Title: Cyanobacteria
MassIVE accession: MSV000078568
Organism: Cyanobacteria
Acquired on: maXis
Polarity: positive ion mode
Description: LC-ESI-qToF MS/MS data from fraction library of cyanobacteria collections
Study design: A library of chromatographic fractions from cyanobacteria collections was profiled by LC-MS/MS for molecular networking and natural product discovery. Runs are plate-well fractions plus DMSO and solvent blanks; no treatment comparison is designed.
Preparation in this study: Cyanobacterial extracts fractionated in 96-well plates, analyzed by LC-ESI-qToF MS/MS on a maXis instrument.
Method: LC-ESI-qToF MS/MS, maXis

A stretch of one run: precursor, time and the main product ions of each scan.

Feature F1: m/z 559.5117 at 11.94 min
# +++ >40%
559.516
# ++ 10-40%
557.425
# + <10%
557.849 203.041 261.157 288.936 447.903 312.985 511.108 524.353 556.334 517.527 288.108 220.932 489.383 557.494 226.966 493.114 352.907 557.546 284.904 147.134 355.061 358.949 358.983 481.246 505.759 556.462 300.869 311.841 357.153 422.884

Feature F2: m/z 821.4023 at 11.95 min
# +++ >40%
685.431 686.439
# ++ 10-40%
687.442 226.952 135.091 157.080 362.929 161.109 258.159
# + <10%
227.969 128.108 770.852 163.126 158.100 95.085 685.542 292.873 540.257 343.122 239.237 338.932 668.768 489.321 818.744 227.017 263.094 438.374 488.329 453.202 685.657 749.562 200.945 294.927 617.847 688.425 748.484

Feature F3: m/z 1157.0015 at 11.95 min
# +++ >40%
494.564 495.569
# ++ 10-40%
498.901
# + <10%
226.952 362.923 685.444 496.571 686.431 430.920 321.110 493.035 506.341 492.372 719.627 914.785 1048.685 326.880 888.984 431.918 714.490 510.244 878.855 1112.668 781.375 788.763 405.400

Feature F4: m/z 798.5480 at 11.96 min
# +++ >40%
136.113
# ++ 10-40%
685.438 137.107 362.922 226.949 430.909 686.439 158.963 566.886 634.868 795.537 200.954 794.599 698.631
# + <10%
183.080 467.290 354.888 363.207 463.278 465.090 509.314 120.082 130.019 140.141 76.881 136.016 598.837 692.867 207.094 307.108 232.204 477.016 139.113 420.880 685.787 263.126

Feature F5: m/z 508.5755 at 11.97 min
# +++ >40%
508.580
# ++ 10-40%
506.559
# + <10%
505.520 372.161 339.926 232.119 504.520 447.277 374.933 81.966 328.318 438.233 505.441 441.333 467.794 242.279 268.297 281.107 213.774 274.137 439.150 505.367 226.951 321.117 273.147 371.147 506.528 283.183 437.237

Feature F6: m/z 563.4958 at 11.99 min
# +++ >40%
563.501
# ++ 10-40%
226.951 362.925
# + <10%
560.518 430.915 158.964 294.937 561.525 561.489 561.398 559.505 207.096 255.302 363.929 554.143 548.587 560.660 295.929 520.563 380.929 390.182 435.789 476.902 517.321 362.721 536.613 558.836 159.964 495.116 498.427 510.549 224.121 282.855 525.018 479.243 561.199

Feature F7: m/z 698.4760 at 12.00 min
# +++ >40%
226.950
# ++ 10-40%
430.914 698.486 566.885 311.300 498.897 669.458 158.966
# + <10%
696.643 387.365 566.599 483.965 552.337 311.339 364.935 493.110 694.477 496.284 294.975 447.900 357.156 499.908 263.116 600.030 218.922 299.111 362.924 564.933 445.259 692.809 312.298 562.495 566.964 696.701 401.313

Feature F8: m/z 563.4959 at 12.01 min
# +++ >40%
563.500
# ++ 10-40%
430.914
# + <10%
362.926 226.951 560.523 294.937 559.523 158.964 561.519 558.545 466.534 282.276 561.400 561.127 297.327 559.395 437.140 498.896 560.348 269.119 549.566 311.855 272.709 326.877 431.926 532.357 561.046 481.254

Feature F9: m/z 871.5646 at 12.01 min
# +++ >40%
226.950 871.574 593.272
# ++ 10-40%
533.258 362.924 566.890 592.263 498.902 594.267 534.255 868.548 634.858 702.869 191.203 363.931 867.545 430.905 494.568 867.700 245.146 329.260 466.539 491.246 595.288
# + <10%
736.833 291.206 352.829 466.872 595.432 190.121 467.548 504.300 158.968 282.283 463.362 156.985

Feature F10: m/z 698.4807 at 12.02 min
# +++ >40%
226.952
# ++ 10-40%
698.482 430.911 566.892 498.906 362.926 158.961
# + <10%
161.126 634.869 484.976 311.282 658.034 294.937 488.880 280.194 567.896 174.930 312.309 198.955 377.990 570.462 664.928 259.164 454.770 628.842 694.559 207.102 219.202 227.953 696.423

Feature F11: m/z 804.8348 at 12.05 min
# +++ >40%
146.118 430.909 226.948
# ++ 10-40%
498.902 158.968 432.922 294.943 362.919 147.090 489.888 678.442 370.974 227.962 635.883
# + <10%
802.558 789.700 798.973 568.904 293.854 566.892 635.959 313.301 356.111 526.554 567.898 598.451 652.552 756.458 332.957 363.919 654.272 697.074 494.560 802.622 702.837 801.535

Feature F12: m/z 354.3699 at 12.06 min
# +++ >40%
354.371
# + <10%
201.134 352.298 337.365 321.088 336.361 112.110 328.783 284.289 308.903 178.983 352.272 187.060 321.006 288.121 308.326

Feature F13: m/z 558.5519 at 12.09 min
# +++ >40%
558.555
# ++ 10-40%
226.951 158.962 209.043 353.068 353.082 555.344 524.352 159.962 217.109 415.772 232.899 362.928 137.132 282.306 273.907 340.348 352.898 411.191 553.881 555.515 254.285 319.187 351.041 556.864
# + <10%
189.047 242.279 294.951 313.326 556.539 283.264 285.263 503.389 420.886

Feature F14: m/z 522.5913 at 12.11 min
# +++ >40%
522.596
# + <10%
520.477 520.578 519.475 270.313 388.848 320.862 326.010 390.847 488.969 312.324 519.572 298.337 519.810 520.323 520.649 235.201 124.123 208.792 252.866 330.856 271.318 320.347 340.979 482.290 333.327 373.693 435.898 508.546 519.333 282.315 317.022 474.203 219.152 455.178

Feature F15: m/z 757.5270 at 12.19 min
# +++ >40%
226.951 420.883 755.457 624.840
# ++ 10-40%
417.297 656.581 749.448 755.026 263.117 563.388 504.466 466.537 158.964 755.547 674.354 281.081 563.894 352.912 430.919 327.983 329.300 501.280 644.202 293.961 246.114 462.472 474.980 539.300 562.269 265.952 362.929 486.916 685.430 699.573 303.190 625.041

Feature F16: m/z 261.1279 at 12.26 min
# +++ >40%
261.131
# ++ 10-40%
259.154 259.119
# + <10%
259.273 181.077 121.080 259.033 178.978

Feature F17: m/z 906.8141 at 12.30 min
# +++ >40%
226.951 634.876
# ++ 10-40%
362.925 770.850 702.865 430.908 566.895 498.905 158.960 294.942 172.112 903.593 904.715 904.534
# + <10%
228.955 513.346 249.136 271.262 424.448 894.589 634.948 838.840 227.956 284.259 243.939 565.228 771.855 136.069 373.051 200.954 271.203 296.985 394.373 664.314 461.223 577.361

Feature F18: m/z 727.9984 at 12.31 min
# +++ >40%
685.432 686.433
# ++ 10-40%
687.440 728.007 226.950 688.432
# + <10%
332.191 725.672 446.692 517.204 700.578 463.722 466.531 362.919 659.342 294.937 544.238 688.497 216.924 693.884 711.705 352.429 385.226 453.892 326.356 363.936 299.222 454.168 222.215 227.951 158.966 430.909 443.233 726.423 689.774

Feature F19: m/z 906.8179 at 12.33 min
# +++ >40%
226.950
# ++ 10-40%
634.872 702.863 362.923 635.883 227.953 430.916 566.891 770.856
# + <10%
294.941 903.568 841.680 158.961 904.830 352.919 320.875 96.134 525.287 767.915 538.247 467.554 372.259 605.895 663.309 771.841 292.958 499.188 499.908 703.856 200.945 401.926 877.569 608.259 620.596 633.523 787.417

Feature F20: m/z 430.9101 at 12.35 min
# +++ >40%
226.952
# ++ 10-40%
158.963 294.941
# + <10%
429.336 192.176 362.932 429.262 113.135 227.951 227.002 311.294 228.959 190.978 429.236 229.893 131.962 123.066 90.980 429.308 120.986 334.095 388.859 428.332

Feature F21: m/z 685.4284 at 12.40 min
# +++ >40%
685.434
# ++ 10-40%
226.949 683.439 682.716 430.923
# + <10%
682.758 298.266 520.579 681.728 682.648 265.141 179.069 678.734 679.309 267.154 496.559 506.395 539.559 683.609 273.143 467.235 498.897 128.979 302.148 364.916 199.982 266.108 486.930 502.894 574.458 599.349 683.569 344.890 416.954 621.439 109.101

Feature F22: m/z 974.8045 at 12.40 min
# +++ >40%
226.950 362.923
# ++ 10-40%
702.873 566.891 838.839 430.907 467.537 634.868 466.543 158.960 706.666 772.893 770.853 315.143 974.800 629.483
# + <10%
242.929 823.724 675.543 972.760 121.094 535.241 940.845 907.031 463.200 500.345 771.846 195.098 294.938 431.852 872.843 107.083 634.942 762.141 853.826 931.140

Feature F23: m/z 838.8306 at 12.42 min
# +++ >40%
226.950 566.888 702.863
# ++ 10-40%
430.911 362.925 634.882 158.962 770.844 294.936 498.906 836.803 227.954 432.911 495.582 567.899 587.471
# + <10%
296.999 475.010 770.924 510.851 404.916 427.150 525.876 366.880 374.224 772.516 837.051 230.086 429.873 494.574 349.005 354.885 429.296 297.146 520.913 599.242

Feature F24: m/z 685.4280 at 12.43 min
# +++ >40%
685.435
# ++ 10-40%
683.439 226.952 337.947
# + <10%
286.031 231.204 362.925 158.965 194.085 592.203 363.247 681.551 619.555 209.040 647.024 650.400 675.222 404.908 550.935 329.318 617.857 619.100 664.447 455.225 539.924 284.296 431.898 481.215 501.208 466.534 489.379 521.572 363.928 682.409 681.595 618.579

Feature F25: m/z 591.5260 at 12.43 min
# +++ >40%
591.530
# ++ 10-40%
589.404 589.520
# + <10%
226.945 404.239 506.565 242.918 357.183 461.026 588.547 589.751 284.290 521.499 589.464 229.239 427.245 526.296 588.417 251.201 181.879 317.905 588.243 430.906 508.519 226.253 252.877 282.320 577.658 320.862 388.860 494.548

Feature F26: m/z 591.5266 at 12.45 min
# +++ >40%
591.530
# + <10%
589.400 226.950 498.894 589.489 282.039 589.741 158.966 263.730 426.492 254.295 575.130 177.162 545.383 494.560 534.602 456.858 120.982 524.836 525.272 185.891 216.919 252.881 388.946 482.530 134.999 320.868 546.357 573.399 184.893 188.025 312.327 501.119 480.220 495.588 464.511

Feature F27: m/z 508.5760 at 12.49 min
# +++ >40%
508.578
# ++ 10-40%
158.964
# + <10%
256.300 226.950 505.523 506.561 439.142 270.321 362.934 372.177 430.922 441.323 170.965 442.291 440.151 242.930 261.982 493.553 506.513 371.159 505.307 271.318 412.451 424.452 326.165 347.430 451.204 119.083 153.090 309.782 454.521 322.889 469.319 256.265 464.516
